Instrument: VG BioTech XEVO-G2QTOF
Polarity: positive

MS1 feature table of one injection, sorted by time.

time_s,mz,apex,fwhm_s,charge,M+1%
106,199.149,1.6e2,7,-,-
106,179.048,1.3e2,5,-,-
107,123.044,4.2e2,4,-,-
107,119.049,3.6e2,5,-,-
107,73.027,1.7e2,4,-,-
107,229.154,3.1e2,5,-,-
107,206.012,1.3e2,6,-,-
108,166.070,4.0e2,5,-,-
108,242.064,2.6e2,3,-,-
108,189.955,1.4e2,6,-,-
109,134.108,1.4e2,7,-,-
109,227.135,1.3e2,3,-,-
110,130.964,3.5e2,6,-,-
110,321.094,2.3e2,7,-,-
110,352.148,1.6e2,4,-,-
110,170.046,1.2e2,3,-,-
110,184.985,1.2e2,2,-,-
110,352.139,2.0e2,4,-,-
110,176.089,1.9e2,7,-,-
110,165.047,1.3e2,2,-,-
111,186.952,2.0e2,1,-,-
111,269.104,2.0e2,4,-,-
111,113.963,1.8e2,7,-,-
111,148.060,1.4e2,6,-,-
111,201.956,1.2e2,8,-,-
111,241.151,4.0e2,5,-,-
111,87.103,1.6e2,5,-,-
111,318.123,1.4e2,5,-,-
111,143.035,1.2e2,5,-,-
112,352.132,1.6e2,5,-,-
112,306.098,1.6e2,4,-,-
112,176.035,3.0e2,5,-,-
113,202.949,3.6e2,7,-,-
113,184.132,1.5e2,2,-,-
113,405.103,2.3e2,4,-,-
113,237.081,1.3e2,3,-,-
115,456.184,1.2e2,4,-,-
115,405.097,1.5e2,6,-,-
115,120.079,1.4e2,4,-,-
115,117.054,1.3e2,7,-,-
116,259.073,2.8e2,6,-,-
116,111.019,1.8e2,2,-,-
116,478.132,1.4e2,6,-,-
116,405.086,1.3e2,6,-,-
116,130.966,4.7e2,11,-,-
116,267.100,3.0e2,2,-,-
116,140.103,2.3e2,5,-,-
116,163.040,1.9e2,4,-,-
116,139.037,1.8e2,8,-,-
116,259.078,1.8e2,5,-,-
116,151.033,1.4e2,1,-,-
116,186.077,3.6e2,4,-,-
116,181.050,2.2e2,8,-,-
116,182.981,1.5e2,4,-,-
116,176.039,1.4e2,2,-,-
116,169.979,1.2e2,5,-,-
117,205.069,3.9e2,4,-,-
117,326.135,3.7e2,3,-,-
117,148.063,1.7e2,2,-,-
117,267.094,2.3e2,4,-,-
117,292.047,1.8e2,3,-,-
117,139.043,1.5e2,2,-,-
118,477.116,2.6e2,3,1,23
118,474.104,2.1e2,7,-,-
118,128.954,1.5e2,3,-,-
118,182.985,2.5e2,3,-,-
118,201.953,1.7e2,1,-,-
118,237.086,4.7e2,4,-,-
118,555.128,1.2e2,4,-,-
119,291.084,4.0e2,3,-,-
119,120.080,2.8e2,3,-,-
119,415.100,2.8e2,2,-,-
119,158.000,2.7e2,2,-,-
119,289.046,1.6e2,3,-,-
119,123.038,1.3e2,3,-,-
119,137.059,2.4e2,2,-,-
119,145.050,2.4e2,3,-,-
119,114.054,1.8e2,2,-,-
119,150.056,1.6e2,2,-,-
119,146.059,2.5e2,2,-,-
119,348.074,1.3e2,1,-,-
119,244.157,1.2e2,2,-,-
119,171.991,2.4e2,9,-,-
119,180.088,2.3e2,3,-,-
119,307.079,1.7e2,5,-,-
119,205.073,1.6e2,3,-,-
119,188.088,1.3e2,4,-,-
120,138.090,2.6e2,3,-,-
120,165.054,1.7e2,3,-,-
120,257.110,1.7e2,4,-,-
120,188.093,1.4e2,2,-,-
120,158.006,3.9e2,2,-,-
120,241.156,2.3e2,2,-,-
120,121.064,2.0e2,3,-,-
120,355.097,1.6e2,1,-,-
120,352.135,1.6e2,2,-,-
120,111.022,1.2e2,6,-,-
120,147.028,2.1e2,1,-,-
120,422.110,1.9e2,1,-,-
120,292.044,1.7e2,4,-,-
120,176.088,1.6e2,2,-,-
120,98.982,1.5e2,5,-,-
121,123.043,2.2e2,4,-,-
121,302.086,1.9e2,3,-,-
121,457.184,1.3e2,1,-,-
121,102.013,1.3e2,6,-,-
121,169.977,4.1e2,5,-,-
121,111.019,2.4e2,10,-,-
121,110.020,2.1e2,4,-,-
121,157.013,1.8e2,3,-,-
121,124.039,1.8e2,4,-,-
121,182.079,1.8e2,6,-,-
121,113.962,1.2e2,5,-,-
122,163.038,4.1e2,5,-,-
122,129.018,2.6e2,3,-,-
122,151.039,2.4e2,6,-,-
122,181.094,1.7e2,3,-,-
122,457.175,1.5e2,4,-,-
122,171.994,1.4e2,5,-,-
122,159.959,1.2e2,4,-,-
122,209.092,1.8e2,5,-,-
124,306.095,4.4e2,4,-,-
124,371.149,2.2e2,4,-,-
124,128.954,2.0e2,4,-,-
124,306.039,1.3e2,6,-,-
124,253.132,1.3e2,5,-,-
124,202.951,3.8e2,4,-,-
124,432.224,2.5e2,4,-,-
124,127.039,2.0e2,15,-,-
124,306.103,3.1e2,5,-,-
124,474.113,2.3e2,3,-,-
124,153.044,1.6e2,5,-,-
124,307.085,1.5e2,3,-,-
124,351.103,1.4e2,3,-,-
124,144.061,1.3e2,3,-,-
125,318.039,3.7e2,5,-,-
125,308.087,2.5e2,4,-,-
125,319.039,1.4e2,5,-,-
125,113.961,1.4e2,2,-,-
125,153.136,1.3e2,3,-,-
125,333.095,1.2e2,4,-,-
125,298.116,1.2e2,2,-,-
125,319.049,1.2e2,2,-,-
126,506.132,2.6e2,2,-,-
126,129.015,2.2e2,2,-,-
126,339.074,1.6e2,3,-,-
126,169.973,1.6e2,1,-,-
126,156.965,1.3e2,6,-,-
126,171.115,1.4e2,6,-,-
126,195.112,2.8e2,1,-,-
126,310.187,2.7e2,2,-,-
126,292.045,2.5e2,2,-,-
126,103.075,2.2e2,1,-,-
126,310.060,1.9e2,2,-,-
126,148.059,1.7e2,5,-,-
126,210.075,1.6e2,4,-,-
126,164.563,1.2e2,2,-,-
126,307.080,1.6e2,2,-,-
126,539.134,1.6e2,2,-,-
126,606.228,1.4e2,3,-,-
126,182.084,1.3e2,4,-,-
127,128.951,3.7e2,2,-,-
127,506.139,3.3e2,1,-,-
127,130.007,2.9e2,2,-,-
127,202.953,2.7e2,2,-,-
127,382.189,2.3e2,5,-,-
127,113.058,2.3e2,3,-,-
127,130.050,1.9e2,4,-,-
127,305.081,1.8e2,2,-,-
127,474.108,1.3e2,2,-,-
127,361.140,1.3e2,1,-,-
127,149.928,1.2e2,3,-,-
127,293.117,3.0e2,1,-,-
127,202.948,2.9e2,2,-,-
127,191.080,1.4e2,1,-,-
127,121.031,1.3e2,2,-,-
127,506.117,3.0e2,3,-,-
127,166.069,1.6e2,2,-,-
127,180.098,1.4e2,1,-,-
127,131.069,3.5e2,4,-,-
127,197.052,2.5e2,2,-,-
128,411.061,4.5e2,2,-,-
128,209.041,3.5e2,2,-,-
128,182.114,2.3e2,3,-,-
128,151.033,1.4e2,2,-,-
128,85.064,1.3e2,4,-,-
128,110.016,1.3e2,3,-,-
128,88.111,2.7e2,4,-,-
128,352.230,2.7e2,2,-,-
128,171.994,2.0e2,3,-,-
128,293.128,1.2e2,1,-,-
128,202.958,1.6e2,4,-,-
128,225.085,1.5e2,6,-,-
129,506.141,3.2e2,4,-,-
129,390.147,1.9e2,6,-,-
129,169.046,1.6e2,3,-,-
129,409.050,4.2e2,4,-,-
129,605.242,3.4e2,6,-,-
129,150.073,3.2e2,4,-,-
129,798.139,2.8e2,1,-,-
